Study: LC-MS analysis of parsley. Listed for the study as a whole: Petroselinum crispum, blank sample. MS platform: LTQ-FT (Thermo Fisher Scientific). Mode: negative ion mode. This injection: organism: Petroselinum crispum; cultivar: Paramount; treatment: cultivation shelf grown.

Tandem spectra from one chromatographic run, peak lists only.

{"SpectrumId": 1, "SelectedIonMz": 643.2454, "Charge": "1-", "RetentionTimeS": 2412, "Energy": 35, "mz": [225.0436,331.3763,337.1393,343.2247,391.2111,397.2164,436.2478,447.4541,466.3325,481.3438,489.0016,491.0979,543.5821,555.0276,568.5111,599.4033,601.1794,625.3860], "relInt": [17,16,20,13,19,25,15,21,15,39,11,45,14,23,11,20,14,100]}

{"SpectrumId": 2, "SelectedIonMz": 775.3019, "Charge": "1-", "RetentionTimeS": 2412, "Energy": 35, "mz": [336.4070,361.2415,413.1973,453.4950,457.2297,520.2090,587.6282,595.3614,599.5740,613.4272,630.3882,683.1363,687.7348,689.4092,713.4561,714.5670,731.4694,757.2921], "relInt": [11,17,12,12,29,9,7,48,12,100,19,7,8,15,17,15,60,37]}

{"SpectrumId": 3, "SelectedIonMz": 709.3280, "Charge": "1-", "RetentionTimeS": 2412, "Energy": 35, "mz": [279.2698,309.3665,316.3131,321.2065,323.3208,341.3586,353.3004,370.9988,406.3139,515.5637,533.3387,547.3560,647.4327,649.6406,659.4045,665.2128,671.5068,691.3769], "relInt": [15,5,6,8,8,74,100,6,17,13,28,20,8,5,8,64,10,35]}

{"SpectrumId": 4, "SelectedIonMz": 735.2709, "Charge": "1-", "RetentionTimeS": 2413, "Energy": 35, "mz": [277.1206,369.1048,412.8083,459.2144,559.5324,573.4118,585.5198,587.4700,628.4433,647.7402,648.8825,675.5670,691.3052,691.9599,699.6718,716.2946,717.1538,726.2551], "relInt": [10,25,24,5,6,9,7,7,6,8,5,14,100,8,14,6,26,8]}

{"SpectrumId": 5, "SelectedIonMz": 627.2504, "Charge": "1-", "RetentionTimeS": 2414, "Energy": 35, "mz": [483.3080,525.3129,565.4017], "relInt": [100,49,10]}

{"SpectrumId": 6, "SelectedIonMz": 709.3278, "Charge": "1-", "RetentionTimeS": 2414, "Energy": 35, "mz": [264.9040,323.3046,337.2720,338.1304,341.4207,353.0965,361.1621,404.9645,448.3652,493.1607,507.2979,513.4816,533.3633,539.1645,550.4600,622.2261,665.3630,691.5086], "relInt": [6,11,8,13,22,100,7,8,6,6,8,5,14,6,17,15,8,40]}

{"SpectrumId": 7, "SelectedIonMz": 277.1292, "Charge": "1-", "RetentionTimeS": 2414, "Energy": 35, "mz": [172.9347,190.1214,191.1137,205.1000,215.2544,217.2191,218.0297,247.0479,259.2686], "relInt": [6,24,7,5,4,100,8,4,17]}

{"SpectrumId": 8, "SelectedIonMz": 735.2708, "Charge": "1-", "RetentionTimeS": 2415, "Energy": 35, "mz": [368.2072,369.0315,412.7174,431.4167,456.0573,555.3394,559.5295,615.0490,643.6227,649.5553,661.4276,670.4823,675.1644,690.1243,691.3543,706.5999,712.2658,717.2379], "relInt": [19,22,17,15,11,12,14,10,11,13,9,11,13,17,100,9,16,62]}

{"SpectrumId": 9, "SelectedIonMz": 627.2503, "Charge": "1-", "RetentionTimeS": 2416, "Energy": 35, "mz": [483.3250,525.2895,565.3344], "relInt": [100,43,11]}

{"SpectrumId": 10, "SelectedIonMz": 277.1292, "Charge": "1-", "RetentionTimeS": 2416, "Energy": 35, "mz": [109.0609,131.0547,156.9859,175.0755,190.0367,200.9899,233.0132,243.0123,247.0023,249.0081,259.2355,262.0106], "relInt": [13,93,37,11,48,46,32,25,52,69,76,100]}

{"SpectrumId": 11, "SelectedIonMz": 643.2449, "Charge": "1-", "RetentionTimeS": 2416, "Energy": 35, "mz": [235.0624,271.0551,299.2255,300.1799,336.2827,440.5399,452.0956,458.2245,464.4438,468.4626,501.3832,512.5797,526.7147,529.4685,569.7303,602.3138,607.1664,625.3068], "relInt": [29,13,41,11,37,7,18,48,12,25,54,24,19,100,14,92,66,18]}

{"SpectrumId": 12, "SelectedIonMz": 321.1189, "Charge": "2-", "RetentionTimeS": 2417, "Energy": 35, "mz": [113.2618,125.0066,143.0946,153.1313,160.7673,203.4399,206.0204,223.0048,233.3242,245.1086,250.0850,258.3625,261.1202,291.2010,292.8314,302.1376,303.3260,306.1848], "relInt": [20,7,11,32,26,62,12,17,11,11,8,8,36,79,13,100,38,22]}

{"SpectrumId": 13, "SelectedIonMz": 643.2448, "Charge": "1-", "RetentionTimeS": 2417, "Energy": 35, "mz": [278.0499,348.0818,362.3569,414.3401,450.1161,451.4166,457.1634,467.3436,499.2612,524.1700,551.3236,571.5035,581.7036,584.4445,599.3624,600.5391,625.4517,626.4567], "relInt": [24,27,32,39,42,23,68,77,52,66,34,27,62,32,24,100,75,70]}

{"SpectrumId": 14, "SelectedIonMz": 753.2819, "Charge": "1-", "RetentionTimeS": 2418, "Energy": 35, "mz": [276.9496,320.9136,335.2077,431.2433,559.1601,577.2989,608.3010,609.4108,645.4492,663.0037,665.4989,667.4645,681.4034,708.4835,709.2486,717.4843,730.7937,735.1949], "relInt": [16,15,8,100,10,19,11,14,7,6,5,12,6,18,11,6,13,28]}

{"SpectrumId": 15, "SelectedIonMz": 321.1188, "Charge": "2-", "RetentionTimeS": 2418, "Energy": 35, "mz": [100.9868,175.1808,194.1611,201.2186,203.0806,217.0680,231.0433,235.3306,239.3353,241.2836,247.3887,253.2176,259.3458,261.0955,263.3033,277.1932,302.4445,303.3887], "relInt": [70,30,67,20,24,40,22,20,34,47,41,33,68,53,41,40,21,100]}

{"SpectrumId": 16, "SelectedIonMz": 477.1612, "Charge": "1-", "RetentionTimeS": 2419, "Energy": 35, "mz": [431.3058], "relInt": [100]}

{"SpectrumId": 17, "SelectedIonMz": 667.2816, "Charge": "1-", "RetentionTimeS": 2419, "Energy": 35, "mz": [311.2296,439.0242,476.7314,491.3160,495.4971,499.5061,519.5613,535.3832,547.4097,562.3895,581.0922,592.2236,594.9030,606.6606,623.5748,631.1462,649.0466,649.6624], "relInt": [11,10,8,26,11,8,16,10,11,18,100,32,18,30,19,8,51,10]}

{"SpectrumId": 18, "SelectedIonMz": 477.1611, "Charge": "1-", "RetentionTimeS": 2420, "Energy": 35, "mz": [431.2639], "relInt": [100]}

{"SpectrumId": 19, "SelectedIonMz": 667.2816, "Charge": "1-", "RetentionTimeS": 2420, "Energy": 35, "mz": [277.1167,345.0272,485.3410,581.3589,607.2600,623.3320,631.4124,649.4627], "relInt": [6,15,4,100,4,7,14,14]}

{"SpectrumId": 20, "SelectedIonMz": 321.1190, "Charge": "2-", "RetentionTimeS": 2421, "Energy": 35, "mz": [136.6944,179.0143,188.0026,207.2144,241.0983,263.1976,264.7914,279.1017,289.0189,295.0995,296.4730,305.3324,306.3839,308.4249], "relInt": [10,10,28,22,18,16,6,100,8,11,15,18,16,8]}

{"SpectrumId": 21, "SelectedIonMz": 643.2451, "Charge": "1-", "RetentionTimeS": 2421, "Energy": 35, "mz": [276.9895,294.0369,319.3951,320.7148,351.0931,379.0483,429.2889,469.3870,471.2590,514.3454,539.2629,585.2348,597.5288,599.2101,601.3434,609.3514,626.3682,627.3392], "relInt": [17,10,14,13,10,35,22,56,15,14,11,12,10,10,53,44,20,100]}

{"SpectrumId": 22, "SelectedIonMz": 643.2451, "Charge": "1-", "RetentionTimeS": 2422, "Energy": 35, "mz": [277.1691,277.9907,289.0616,365.1202,442.6958,445.2405,469.4183,472.3736,511.5682,527.3012,548.9050,583.2232,597.3117,599.4650,600.9436,601.5639,615.6446,627.3514], "relInt": [28,20,28,24,42,45,53,27,32,20,19,21,25,23,44,49,19,100]}

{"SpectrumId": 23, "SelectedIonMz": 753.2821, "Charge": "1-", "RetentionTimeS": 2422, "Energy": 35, "mz": [431.2038,432.3282,466.6611,562.3943,574.5497,576.5112,578.5621,605.4244,609.3971,633.4160,649.2012,658.6251,667.6352,710.3002,731.6922,735.5123,736.5839,738.4942], "relInt": [64,100,23,20,33,46,18,22,20,37,26,24,24,41,80,30,57,21]}

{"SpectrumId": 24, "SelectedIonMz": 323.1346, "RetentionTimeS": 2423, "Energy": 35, "mz": [160.9873,173.1765,251.1612,261.1856,279.3107,283.1739,303.2297,305.2282,308.2976], "relInt": [34,12,9,21,100,25,6,35,10]}

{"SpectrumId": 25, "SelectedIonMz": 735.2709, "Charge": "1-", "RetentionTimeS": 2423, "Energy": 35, "mz": [312.2601,372.2491,413.7257,414.4156,444.8351,493.4729,508.5078,560.6389,573.3814,604.9890,615.3530,631.3770,646.1276,650.0740,692.2652,707.9773,710.2522,718.4265], "relInt": [12,19,11,45,15,18,12,14,34,12,100,23,11,99,91,19,18,30]}

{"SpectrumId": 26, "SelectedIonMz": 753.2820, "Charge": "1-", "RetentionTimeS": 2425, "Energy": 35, "mz": [248.0467,276.9424,397.4536,432.3019,455.7247,543.9940,575.8517,577.3158,578.3216,589.4819,591.5894,615.2969,633.1673,667.5468,668.4543,674.3945,710.9497,736.3659], "relInt": [15,14,18,48,12,18,24,17,22,24,16,9,100,62,14,12,29,40]}

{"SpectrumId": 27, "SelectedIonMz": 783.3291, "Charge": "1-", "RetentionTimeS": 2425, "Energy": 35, "mz": [461.2529,491.2798,533.3079,693.3196,694.5786,695.2763,738.9837], "relInt": [7,7,11,14,17,100,15]}

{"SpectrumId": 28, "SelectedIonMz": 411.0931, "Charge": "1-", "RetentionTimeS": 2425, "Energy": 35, "mz": [163.0052,231.0344,322.2585,325.3020,351.1696,365.1913,367.2090,393.3703], "relInt": [15,12,7,4,13,27,100,6]}

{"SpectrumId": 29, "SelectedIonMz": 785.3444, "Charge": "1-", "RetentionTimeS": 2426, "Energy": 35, "mz": [284.0676,320.7073,438.1204,461.3698,462.5123,463.3495,509.2203,518.1655,604.4745,609.2908,623.0850,649.4355,663.3527,697.0511,740.2935,741.3062,766.4024,767.3304], "relInt": [14,13,18,51,57,100,16,16,13,37,13,11,10,24,12,73,17,12]}

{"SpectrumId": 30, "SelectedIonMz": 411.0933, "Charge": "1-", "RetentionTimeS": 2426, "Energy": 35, "mz": [163.1596,231.1950,351.0584,367.1805], "relInt": [7,5,9,100]}

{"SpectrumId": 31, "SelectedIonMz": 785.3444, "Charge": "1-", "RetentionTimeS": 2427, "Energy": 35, "mz": [320.7339,330.9886,419.1489,461.2865,462.2280,463.2767,493.3127,509.4765,577.1818,609.0881,655.6431,676.4457,698.2542,699.3655,741.3303,749.2402,766.8799,767.6360], "relInt": [16,10,7,32,46,100,11,15,8,10,9,7,18,15,65,13,34,9]}

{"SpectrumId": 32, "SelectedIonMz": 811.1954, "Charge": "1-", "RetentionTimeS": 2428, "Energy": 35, "mz": [519.1809,561.2139,563.3372,605.2290,723.1916,766.3141,767.1543], "relInt": [16,5,13,100,14,6,29]}

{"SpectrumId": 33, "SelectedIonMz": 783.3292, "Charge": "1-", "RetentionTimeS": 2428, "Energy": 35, "mz": [276.8423,396.3050,461.3158,531.2206,532.1495,533.4250,620.2618,639.1589,644.5414,677.4974,693.2224,694.6076,695.3246,697.4263,737.4479,738.9963,739.6012,765.4276], "relInt": [6,6,36,7,8,19,6,7,5,8,18,21,100,26,5,41,10,13]}

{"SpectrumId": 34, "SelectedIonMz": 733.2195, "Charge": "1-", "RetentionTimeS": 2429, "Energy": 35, "mz": [368.2197,435.4706,467.4516,516.2600,527.2959,556.5362,571.3228,587.5112,593.4800,612.8909,648.2693,654.2485,672.2237,673.2517,674.4334,690.2449,698.2309,716.5733], "relInt": [15,29,11,41,12,11,24,17,42,16,16,21,18,18,15,23,16,100]}

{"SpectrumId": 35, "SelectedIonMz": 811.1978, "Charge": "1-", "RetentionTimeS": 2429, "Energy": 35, "mz": [519.2616,561.2113,563.2449,605.2316,723.2785,766.3524,767.0110], "relInt": [25,10,13,100,28,7,39]}

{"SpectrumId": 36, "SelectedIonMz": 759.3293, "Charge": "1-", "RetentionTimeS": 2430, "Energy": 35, "mz": [276.7932,305.0950,437.2994,447.3991,483.4150,551.3745,582.4365,615.4354,629.3416,638.4927,639.6555,671.5069,673.2763,697.4714,699.4526,715.4252,740.5043,741.5081], "relInt": [4,6,100,5,43,30,4,5,6,4,6,10,65,6,5,34,10,18]}

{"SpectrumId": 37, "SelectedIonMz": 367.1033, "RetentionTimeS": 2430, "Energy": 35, "mz": [119.0112,163.0159,203.1078,204.0921], "relInt": [14,100,7,12]}

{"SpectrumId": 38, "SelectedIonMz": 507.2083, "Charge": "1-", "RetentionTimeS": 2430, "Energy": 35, "mz": [461.2542,489.4208], "relInt": [100,5]}

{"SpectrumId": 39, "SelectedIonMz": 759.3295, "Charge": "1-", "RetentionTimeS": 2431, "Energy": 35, "mz": [276.9150,437.2534,483.4308,551.2474,579.3878,592.4555,595.4476,597.3840,613.3749,629.4653,638.4724,643.2985,672.2879,673.3157,714.3469,715.4153,740.2222,741.3462], "relInt": [6,100,33,18,13,9,7,6,9,6,7,10,23,41,13,52,6,19]}

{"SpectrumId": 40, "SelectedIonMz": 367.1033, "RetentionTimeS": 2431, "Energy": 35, "mz": [119.0269,162.9698,203.1526,204.1975], "relInt": [14,100,6,7]}

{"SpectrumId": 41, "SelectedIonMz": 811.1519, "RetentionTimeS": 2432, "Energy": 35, "mz": [519.3076,561.2309,563.2342,603.2098,605.2615,663.1739,723.2138,766.9166], "relInt": [47,17,13,6,100,4,61,58]}

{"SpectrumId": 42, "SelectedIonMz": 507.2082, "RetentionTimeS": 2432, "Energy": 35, "mz": [461.3610], "relInt": [100]}

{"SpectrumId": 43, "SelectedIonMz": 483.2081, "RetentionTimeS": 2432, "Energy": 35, "mz": [437.2809], "relInt": [100]}

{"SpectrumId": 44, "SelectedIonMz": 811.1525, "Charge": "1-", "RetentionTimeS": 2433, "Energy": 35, "mz": [519.2333,561.2802,563.2795,585.1568,603.1208,605.2661,663.2899,723.2020,724.4323,766.2859,766.9898], "relInt": [74,29,8,4,6,100,5,75,4,8,70]}

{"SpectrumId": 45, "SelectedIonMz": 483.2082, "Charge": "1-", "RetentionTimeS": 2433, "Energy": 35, "mz": [437.2731], "relInt": [100]}

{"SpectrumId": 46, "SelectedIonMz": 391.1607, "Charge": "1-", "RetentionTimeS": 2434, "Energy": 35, "mz": [345.1794], "relInt": [100]}

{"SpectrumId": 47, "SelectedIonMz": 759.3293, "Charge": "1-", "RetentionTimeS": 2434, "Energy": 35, "mz": [323.1813,437.4095,438.3149,483.3342,484.3840,510.5870,551.5046,580.3818,581.5275,583.0810,637.9677,639.3837,649.4593,670.4185,674.5541,716.3009,741.3351,742.4076], "relInt": [14,30,17,15,43,16,13,22,15,37,13,11,17,30,35,100,28,51]}

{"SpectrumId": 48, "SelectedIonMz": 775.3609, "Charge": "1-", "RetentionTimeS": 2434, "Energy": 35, "mz": [399.3936,453.4862,509.3557,559.3194,585.2225,598.0655,613.2834,627.2574,643.5054,655.5977,687.3162,688.3452,689.4506,699.4135,713.5803,731.3647,757.4260,759.6419], "relInt": [24,100,22,17,15,51,21,22,50,39,28,33,31,31,54,59,92,17]}

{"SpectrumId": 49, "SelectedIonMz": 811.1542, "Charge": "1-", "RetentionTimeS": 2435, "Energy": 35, "mz": [477.2924,519.1891,520.2401,561.3409,562.3583,563.5269,586.3705,605.2631,606.2538,649.4007,691.2714,723.1367,724.2635,725.7084,726.3839,766.8911,767.8777,793.3327], "relInt": [9,71,88,12,22,9,6,50,30,7,8,31,100,20,15,31,90,18]}

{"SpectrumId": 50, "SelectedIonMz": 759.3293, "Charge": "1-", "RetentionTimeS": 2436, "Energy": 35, "mz": [320.7184,364.1760,437.2511,448.3152,483.2790,484.2369,497.3287,563.0698,575.1663,579.8582,584.3645,592.6427,632.2428,640.3095,674.2031,697.1377,716.3004,742.5670], "relInt": [20,18,31,14,30,69,13,29,18,46,61,31,16,15,42,13,100,56]}

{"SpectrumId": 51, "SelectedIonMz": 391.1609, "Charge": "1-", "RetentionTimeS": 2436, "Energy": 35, "mz": [345.1896], "relInt": [100]}

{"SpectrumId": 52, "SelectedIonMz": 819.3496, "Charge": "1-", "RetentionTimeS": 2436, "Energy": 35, "mz": [413.4291,457.3676,465.5432,466.3026,480.2264,549.2470,599.5566,638.6642,642.1010,643.3426,647.1396,657.3900,731.2468,733.2468,757.5193,775.2734,800.4273,801.3900], "relInt": [12,15,17,13,12,13,14,15,14,12,13,18,28,23,25,100,61,42]}

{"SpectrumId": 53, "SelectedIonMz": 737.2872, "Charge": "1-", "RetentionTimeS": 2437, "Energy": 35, "mz": [339.0320,415.2629,489.3414,513.4219,548.8997,560.3810,565.5759,573.3387,575.3741,615.2828,625.9667,631.2800,649.4413,651.4013,692.6717,693.4380,718.2816,719.4487], "relInt": [11,100,15,14,11,12,11,16,20,60,20,16,23,75,59,87,32,14]}

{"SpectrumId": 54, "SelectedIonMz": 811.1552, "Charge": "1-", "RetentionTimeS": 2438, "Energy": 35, "mz": [477.2360,519.2429,520.1956,561.2269,562.3610,603.5626,605.3003,606.3093,664.3931,721.4514,723.2537,724.2758,725.5251,726.2542,766.9990,768.0516,793.7328,794.4169], "relInt": [5,82,62,27,34,7,21,11,8,6,43,100,9,6,44,66,7,4]}

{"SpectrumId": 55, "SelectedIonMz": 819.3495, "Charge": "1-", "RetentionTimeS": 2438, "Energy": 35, "mz": [457.3331,465.3874,467.2632,489.5822,494.4010,549.4335,624.4808,640.8833,642.5365,643.4971,657.2087,701.5541,713.4359,733.4182,738.5587,775.4086,800.4372,801.5673], "relInt": [15,17,13,12,10,27,11,11,39,9,9,9,9,20,10,100,70,9]}

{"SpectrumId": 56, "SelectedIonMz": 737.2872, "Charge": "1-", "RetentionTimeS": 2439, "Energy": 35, "mz": [371.1953,380.9704,503.7388,537.0379,564.2913,575.0855,577.3199,595.1304,617.0746,651.5262,653.3132,665.4042,677.4775,678.7610,689.9575,695.4353,717.1613,721.5026], "relInt": [26,24,38,21,52,22,29,22,26,28,60,23,49,35,27,100,48,47]}

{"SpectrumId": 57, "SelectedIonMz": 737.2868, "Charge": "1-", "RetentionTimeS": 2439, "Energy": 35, "mz": [276.9505,321.0644,415.2515,505.4865,530.1094,561.4052,562.5649,615.3461,616.3652,649.2985,650.6181,651.4118,653.5698,692.4707,693.4380,699.4821,704.5381,718.1467], "relInt": [34,31,100,14,16,15,15,47,37,35,40,64,16,23,68,21,28,42]}

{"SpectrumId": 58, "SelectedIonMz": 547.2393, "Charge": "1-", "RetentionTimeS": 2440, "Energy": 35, "mz": [172.9543,175.0851,191.0663,193.0182,205.8890,217.1962,235.0972,371.0891,429.3818,435.0790,487.2409,503.2299,529.3364], "relInt": [15,18,20,6,5,8,8,9,18,4,61,5,100]}

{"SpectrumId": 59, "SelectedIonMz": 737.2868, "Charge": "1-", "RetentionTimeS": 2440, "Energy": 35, "mz": [411.9552,416.1063,478.4421,486.0176,563.3798,575.2638,576.4533,599.1203,603.7847,617.5502,618.1769,650.4645,652.4033,661.3431,694.2530,702.3646,716.0964,720.5751], "relInt": [33,64,53,22,38,24,60,32,22,100,57,26,62,57,64,28,23,95]}

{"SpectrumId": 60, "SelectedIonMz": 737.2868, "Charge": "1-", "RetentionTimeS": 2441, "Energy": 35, "mz": [319.0983,437.3750,439.2832,462.9706,471.1840,489.3959,533.2491,563.5746,574.8049,618.7183,652.9641,653.5983,654.4000,662.3133,694.8695,695.5093,703.5129,721.3382], "relInt": [17,12,12,12,12,30,100,15,35,31,23,53,13,38,22,69,16,64]}

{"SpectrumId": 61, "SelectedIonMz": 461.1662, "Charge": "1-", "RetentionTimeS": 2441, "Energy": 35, "mz": [415.2025], "relInt": [100]}

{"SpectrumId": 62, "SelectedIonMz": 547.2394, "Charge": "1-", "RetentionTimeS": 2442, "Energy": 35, "mz": [156.9047,172.9767,175.0080,178.9462,190.9846,193.0642,194.1085,214.9275,235.2201,337.0552,426.3901,429.4060,461.4927,467.4755,487.3653,503.2136,511.2319,529.3035], "relInt": [7,17,30,5,21,27,5,6,12,5,5,17,7,13,83,13,8,100]}

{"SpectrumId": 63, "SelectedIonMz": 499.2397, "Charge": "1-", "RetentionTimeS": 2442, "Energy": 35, "mz": [453.3589,457.3067], "relInt": [100,9]}

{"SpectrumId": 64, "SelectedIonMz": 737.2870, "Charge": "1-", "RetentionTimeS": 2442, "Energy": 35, "mz": [308.2484,357.3165,391.3937,441.0013,518.5535,537.4757,555.5301,563.7348,573.4202,574.4534,575.3629,633.5967,652.4429,661.5172,694.2559,708.8267,720.1548,722.4886], "relInt": [27,35,34,59,67,30,26,28,32,52,47,75,80,38,100,28,86,34]}

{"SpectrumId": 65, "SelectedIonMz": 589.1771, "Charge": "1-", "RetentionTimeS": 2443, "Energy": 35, "mz": [241.1145,373.2505,399.2701,417.1949,527.3699,529.3243,545.3180,553.3561,571.2806], "relInt": [7,24,31,100,25,34,41,7,46]}

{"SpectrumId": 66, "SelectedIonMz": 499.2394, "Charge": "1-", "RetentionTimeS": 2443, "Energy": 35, "mz": [453.2954,457.2191], "relInt": [100,7]}

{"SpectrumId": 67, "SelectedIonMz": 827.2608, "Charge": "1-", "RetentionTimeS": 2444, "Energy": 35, "mz": [363.1827,509.4191,551.2497,634.8054,650.4858,651.4790,697.5900,705.6539,740.5809,741.3076,747.6351,749.5986,782.3589,783.3926,795.4803,804.5894,808.3638,809.2966], "relInt": [14,13,14,16,19,100,14,34,26,50,14,16,75,40,15,23,43,46]}

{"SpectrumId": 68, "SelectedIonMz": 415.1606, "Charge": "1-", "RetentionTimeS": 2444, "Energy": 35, "mz": [131.0525,142.8879,148.9247,161.0156,191.1117,251.0005,275.0816,293.1573,310.9610,371.2202], "relInt": [19,6,100,10,39,23,7,16,14,11]}

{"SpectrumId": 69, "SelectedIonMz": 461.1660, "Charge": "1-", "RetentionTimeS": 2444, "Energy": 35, "mz": [293.1742,329.3065,367.2504,373.1316,415.2329,416.2118], "relInt": [10,7,6,8,34,100]}

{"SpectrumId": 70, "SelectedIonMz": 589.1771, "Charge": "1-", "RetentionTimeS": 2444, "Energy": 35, "mz": [241.1806,373.2380,399.1651,417.2166,527.2900,529.2708,545.2368,571.3244], "relInt": [6,18,25,100,29,24,41,39]}

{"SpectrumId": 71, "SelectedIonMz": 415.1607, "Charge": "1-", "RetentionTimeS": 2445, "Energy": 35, "mz": [130.9150,142.9905,148.9661,160.8813,191.0132,220.8784,250.8941,275.1192,281.0551,293.1006,310.8796,371.2143], "relInt": [21,10,100,8,43,29,30,5,6,16,11,4]}

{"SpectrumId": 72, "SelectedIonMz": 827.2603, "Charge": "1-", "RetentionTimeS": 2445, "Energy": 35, "mz": [388.1653,503.4567,601.3578,634.4616,636.2523,650.3290,651.4490,660.4048,665.3021,705.6260,706.5322,740.4759,741.2725,782.4778,783.4678,795.5725,808.6647,809.5172], "relInt": [32,47,24,19,19,100,95,19,35,17,51,24,46,81,43,19,96,63]}

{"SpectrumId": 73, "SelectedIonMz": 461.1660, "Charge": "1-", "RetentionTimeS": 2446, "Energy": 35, "mz": [415.2348,416.2000], "relInt": [20,100]}

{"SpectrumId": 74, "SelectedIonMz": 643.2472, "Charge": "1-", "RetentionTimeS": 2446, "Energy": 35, "mz": [225.1218,335.4131,349.3477,429.1168,430.7183,448.4067,463.1407,465.4477,466.4454,467.4531,471.2881,494.9571,499.2682,580.4442,599.3549,624.2133,625.4104], "relInt": [5,10,9,10,5,6,6,12,100,13,10,8,4,13,33,13,37]}
